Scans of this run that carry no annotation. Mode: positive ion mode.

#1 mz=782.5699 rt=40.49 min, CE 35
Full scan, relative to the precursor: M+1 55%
strong (>30%): 526.238 496.393 478.583
medium (5-30%): 723.646 722.475 721.606 683.767 651.483 637.892 615.864 599.507 553.785 544.066 520.488 475.469
weak (<5%): 754.247 597.421 584.510 506.233 313.134

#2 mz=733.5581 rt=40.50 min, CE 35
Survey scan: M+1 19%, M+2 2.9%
strong (>30%): 497.464 496.330 479.469 478.554 477.441 476.113 451.433
medium (5-30%): 678.474 592.243 522.116 507.142 469.775 415.348 216.195

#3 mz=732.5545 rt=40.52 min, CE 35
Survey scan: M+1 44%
strong (>30%): 496.263 478.287 476.399 468.296 450.203
medium (5-30%): 695.522 658.404 591.747 590.925 549.547 522.669 504.421 494.309 475.438 414.317 379.205 263.201

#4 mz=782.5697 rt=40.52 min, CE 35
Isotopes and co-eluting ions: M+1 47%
strong (>30%): 722.441 651.691 599.686 526.274 496.427
medium (5-30%): 759.822 735.544 723.378 707.805 678.484 641.070 607.434 551.500 502.140 478.086 419.443 378.147
weak (<5%): 524.225

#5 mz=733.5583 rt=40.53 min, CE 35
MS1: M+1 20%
strong (>30%): 604.448 550.349 504.495 497.563 496.106 479.031 477.532 476.203 469.201 451.397
medium (5-30%): 674.329 590.545 571.133 566.309 545.881 505.528 450.354 439.200 418.357 402.034

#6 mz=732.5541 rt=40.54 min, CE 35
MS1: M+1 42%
strong (>30%): 591.677 496.242 478.425 476.506 450.401
medium (5-30%): 699.582 606.403 589.558 549.472 547.360 522.770 504.671 494.345 475.789 468.333 455.225 445.055 419.394 340.906

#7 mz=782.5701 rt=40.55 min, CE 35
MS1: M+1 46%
strong (>30%): 526.331 478.304
medium (5-30%): 708.878 700.145 683.497 641.544 628.429 614.505 577.073 544.571 496.410 405.028
weak (<5%): 752.389

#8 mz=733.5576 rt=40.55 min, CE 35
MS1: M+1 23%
strong (>30%): 522.772 504.494 497.191 496.481 476.294
medium (5-30%): 715.192 640.967 612.204 550.659 550.029 548.198 523.444 505.666 495.287 494.478 479.448 478.391 477.123 474.832 469.398 450.165 420.471 417.413

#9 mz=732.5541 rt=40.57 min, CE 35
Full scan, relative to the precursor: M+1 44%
strong (>30%): 658.433 640.263 522.343 504.804 504.147 496.345 478.309 476.395 468.361 450.517
medium (5-30%): 714.530 713.643 696.307 686.444 603.487 591.506 420.145 385.428 324.255

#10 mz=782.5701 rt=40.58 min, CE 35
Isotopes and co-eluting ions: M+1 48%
strong (>30%): 526.385 496.400 478.279
medium (5-30%): 764.182 759.594 746.883 738.741 698.473 652.317 651.344 644.222 641.367 640.727 639.200 638.090 637.280 629.964 599.656 598.538 597.585 567.329 544.253 518.499 455.049 346.172 317.244 313.236
weak (<5%): 723.616 722.492 701.971 700.418 527.256 492.516 307.269

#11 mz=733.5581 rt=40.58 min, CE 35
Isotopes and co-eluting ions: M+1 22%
strong (>30%): 592.693 497.419 479.355 477.278 476.382 450.147
medium (5-30%): 715.777 578.266 561.464 550.739 549.290 522.200 505.328 504.595 478.425 469.224 468.287 449.268 421.294 341.086 328.311

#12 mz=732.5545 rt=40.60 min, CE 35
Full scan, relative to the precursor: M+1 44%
strong (>30%): 549.438 504.456 496.252 476.360 450.101
medium (5-30%): 714.481 713.592 669.190 632.129 611.402 591.284 590.171 522.612 494.430 491.586 477.837 468.408 451.310

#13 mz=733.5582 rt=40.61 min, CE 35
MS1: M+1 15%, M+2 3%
strong (>30%): 550.487 535.199 512.156 504.330 497.309 496.315 495.335 479.332 476.748 468.266 455.381 450.151
medium (5-30%): 715.521 641.314 633.285 592.814 549.367 523.179 508.396 505.379 451.059 410.348 405.349 326.163

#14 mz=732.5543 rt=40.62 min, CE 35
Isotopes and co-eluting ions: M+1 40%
strong (>30%): 717.490 549.365 504.452 496.331 476.414
medium (5-30%): 714.875 699.867 687.880 591.247 590.387 522.255 494.342 478.284 468.320 450.727 449.937 448.054 417.410 237.055

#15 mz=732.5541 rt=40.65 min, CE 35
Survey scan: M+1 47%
strong (>30%): 496.454 478.424 476.380
medium (5-30%): 713.642 591.604 590.505 549.194 547.547 504.048 468.105 450.046
weak (<5%): 324.370

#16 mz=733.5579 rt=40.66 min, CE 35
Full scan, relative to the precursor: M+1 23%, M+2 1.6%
strong (>30%): 683.902 550.583 497.278 496.414 478.487 477.282 450.516
medium (5-30%): 705.183 642.677 575.633 522.712 505.578 504.265 417.124 357.037 251.219

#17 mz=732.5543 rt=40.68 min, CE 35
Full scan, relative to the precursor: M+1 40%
strong (>30%): 504.573 476.306 450.371
medium (5-30%): 713.133 675.677 618.992 591.678 589.902 549.760 539.060 522.198 496.402 494.448 415.427
weak (<5%): 468.140 466.558

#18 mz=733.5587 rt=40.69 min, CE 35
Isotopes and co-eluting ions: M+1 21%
strong (>30%): 602.213 504.311 496.585 478.336 450.322
medium (5-30%): 643.622 581.445 550.342 549.474 505.526 497.591 479.376 476.308 463.759 362.970 347.269 344.191 239.267

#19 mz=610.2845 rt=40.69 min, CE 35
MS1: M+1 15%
strong (>30%): 448.191 397.229
medium (5-30%): 578.342 577.200 449.270 436.066 398.196 368.156 366.224 365.258 236.242 195.212
weak (<5%): 592.324 591.271 437.145 434.161 380.274 369.286 348.295 336.258 224.185 196.171 174.109

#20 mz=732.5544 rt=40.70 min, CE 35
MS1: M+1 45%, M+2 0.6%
strong (>30%): 504.276 496.377 478.324 476.111
medium (5-30%): 706.491 673.303 622.696 590.264 549.400 494.242 453.088 450.378 328.127 291.086 255.141

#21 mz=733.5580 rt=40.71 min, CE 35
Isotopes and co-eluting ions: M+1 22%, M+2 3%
strong (>30%): 566.905 524.332 496.411 477.087 476.393 471.043 469.301 468.347 451.418 450.175 416.255
medium (5-30%): 715.997 522.963 505.609 410.808 405.258 235.204

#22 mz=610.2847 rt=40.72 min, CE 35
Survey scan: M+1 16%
strong (>30%): 448.186 397.245
medium (5-30%): 578.222 577.228 449.283 436.046 398.299 368.292 366.208 365.199 236.257 195.140
weak (<5%): 592.124 591.228 437.241 434.188 413.353 369.329 348.200 336.155 224.234 196.172 174.110

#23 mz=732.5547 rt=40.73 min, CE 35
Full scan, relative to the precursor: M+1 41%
strong (>30%): 714.194 549.469 522.339 504.343 478.352 476.348 468.302 450.356 445.113 391.429
medium (5-30%): 638.533 591.363 589.787 574.450 494.468 411.495 293.270

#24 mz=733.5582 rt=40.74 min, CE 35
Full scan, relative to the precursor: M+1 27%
strong (>30%): 714.535 592.396 550.096 505.583 497.404 496.280 478.474 477.329 450.455
medium (5-30%): 627.613 621.635 571.247 565.282 535.460 521.327 504.455 495.494 494.372 479.316 217.131

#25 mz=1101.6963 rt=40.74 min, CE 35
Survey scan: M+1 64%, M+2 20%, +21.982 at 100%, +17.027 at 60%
strong (>30%): 665.236
medium (5-30%): 1083.491 1043.443 891.599 647.308 607.252 486.198 485.236 339.226
weak (<5%): 988.277 970.366 892.340 859.360 834.513 833.763 637.354 619.328 598.325 536.100 514.247 504.549 391.217 372.262 357.184

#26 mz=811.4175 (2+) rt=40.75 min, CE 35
strong (>30%): 736.570 680.006
medium (5-30%): 1222.456 1221.463 1166.475 1165.503 1164.442 1066.447 1065.417 793.995 793.222 788.435 787.757 737.452 727.488 722.552 680.923 666.959 665.980
weak (<5%): 1223.442 1067.532 995.484 994.397 723.420 672.065 671.134 308.261

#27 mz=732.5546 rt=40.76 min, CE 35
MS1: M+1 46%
strong (>30%): 690.918 591.555 549.394 504.313 496.451 478.562 477.936 468.191 450.495
medium (5-30%): 714.813 713.286 665.030 641.553 593.364 533.403 476.294 419.230 417.445 279.202 232.764

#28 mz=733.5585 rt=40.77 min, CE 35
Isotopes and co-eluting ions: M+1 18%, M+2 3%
strong (>30%): 497.265 478.434 477.343 476.561 468.433 391.365
medium (5-30%): 704.066 701.827 687.405 591.338 550.605 549.541 503.983 496.370 450.545 349.050

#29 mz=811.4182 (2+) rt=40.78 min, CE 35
strong (>30%): 736.935 736.302 680.089
medium (5-30%): 1222.405 1221.427 1166.414 1165.439 1164.414 1066.487 1065.422 994.328 793.924 793.160 788.127 727.718 723.443 722.596 680.928 666.411 665.728 308.225
weak (<5%): 1359.584 1223.332 1136.672 1067.543 995.232 788.969 780.352 738.071 728.521 672.077 671.178 538.217 456.238 421.221

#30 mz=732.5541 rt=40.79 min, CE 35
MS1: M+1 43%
strong (>30%): 590.447 549.514 496.193 476.358 450.017
medium (5-30%): 657.284 607.765 504.419 494.601 477.912 468.081 447.890 309.202

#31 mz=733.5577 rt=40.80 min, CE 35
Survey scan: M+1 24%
strong (>30%): 687.334 570.139 550.191 523.247 507.296 505.482 495.861 479.382 477.126 476.240 451.689 450.255
medium (5-30%): 497.559 434.350 391.288 361.160

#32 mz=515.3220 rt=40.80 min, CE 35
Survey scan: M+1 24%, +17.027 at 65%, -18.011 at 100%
strong (>30%): 497.247 479.167 459.104 437.183 223.163 187.176
medium (5-30%): 403.472 395.482 345.916 284.068

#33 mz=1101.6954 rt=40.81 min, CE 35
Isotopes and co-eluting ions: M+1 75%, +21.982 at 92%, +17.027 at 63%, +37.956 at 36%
strong (>30%): 665.191
medium (5-30%): 1083.495 1043.277 970.476 892.245 647.248 607.275 486.238 485.221 339.172
weak (<5%): 988.458 891.379 873.435 859.418 833.867 745.229 712.799 632.304 598.444 514.220 504.098 391.265

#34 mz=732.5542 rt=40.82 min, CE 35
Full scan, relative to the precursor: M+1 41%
strong (>30%): 496.278 476.379 450.297
medium (5-30%): 522.468 504.237 478.125 468.292 240.233
weak (<5%): 590.731

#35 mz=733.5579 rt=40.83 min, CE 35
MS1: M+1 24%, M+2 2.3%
strong (>30%): 592.664 497.303 479.434 477.529
medium (5-30%): 698.417 687.178 679.168 603.554 523.483 496.571 476.524 469.126 451.177 450.067 309.384

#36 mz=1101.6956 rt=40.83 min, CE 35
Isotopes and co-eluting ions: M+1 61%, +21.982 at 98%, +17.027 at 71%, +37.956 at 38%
strong (>30%): 665.289
medium (5-30%): 1083.447 1043.444 892.290 647.221 632.382 607.174 504.237 486.176 485.265 339.202
weak (<5%): 1073.570 988.374 970.340 891.306 874.603 834.325 745.227 598.266 536.167 514.194 391.365 372.290

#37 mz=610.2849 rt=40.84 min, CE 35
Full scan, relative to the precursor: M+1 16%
strong (>30%): 448.208 397.190
medium (5-30%): 578.347 577.194 449.214 436.051 398.286 368.182 365.152 236.133 195.127
weak (<5%): 592.240 591.278 437.210 434.199 380.256 366.203 336.175 196.175 174.180

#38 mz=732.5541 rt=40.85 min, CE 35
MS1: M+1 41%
strong (>30%): 591.113 504.455 496.508 478.547 476.341 450.424
medium (5-30%): 590.127 549.273 529.546 522.369 514.448 468.285 419.414 393.841

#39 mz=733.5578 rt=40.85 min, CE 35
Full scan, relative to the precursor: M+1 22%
strong (>30%): 705.296 620.430 522.047 505.164 496.332 479.256 478.424 477.369 476.317 451.300
medium (5-30%): 715.641 687.405 642.513 601.704 592.666 550.473 525.135 513.211 497.483 468.220 450.513 419.512 417.287 375.142 216.890

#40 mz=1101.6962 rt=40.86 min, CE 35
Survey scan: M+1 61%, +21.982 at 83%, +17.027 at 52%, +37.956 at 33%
strong (>30%): 665.284 647.267
medium (5-30%): 1083.421 1043.307 892.417 607.353 504.152 486.307 485.326 339.208
weak (<5%): 988.370 970.212 891.251 834.306 745.231 637.335 632.278 619.336 598.388 514.284 391.176

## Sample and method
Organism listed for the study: Spinacia oleracea
Mass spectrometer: LTQ-FT (Thermo Fisher Scientific)
Sample: organism: Spinacia oleracea; treatment: UV cut film; tissue: leaf
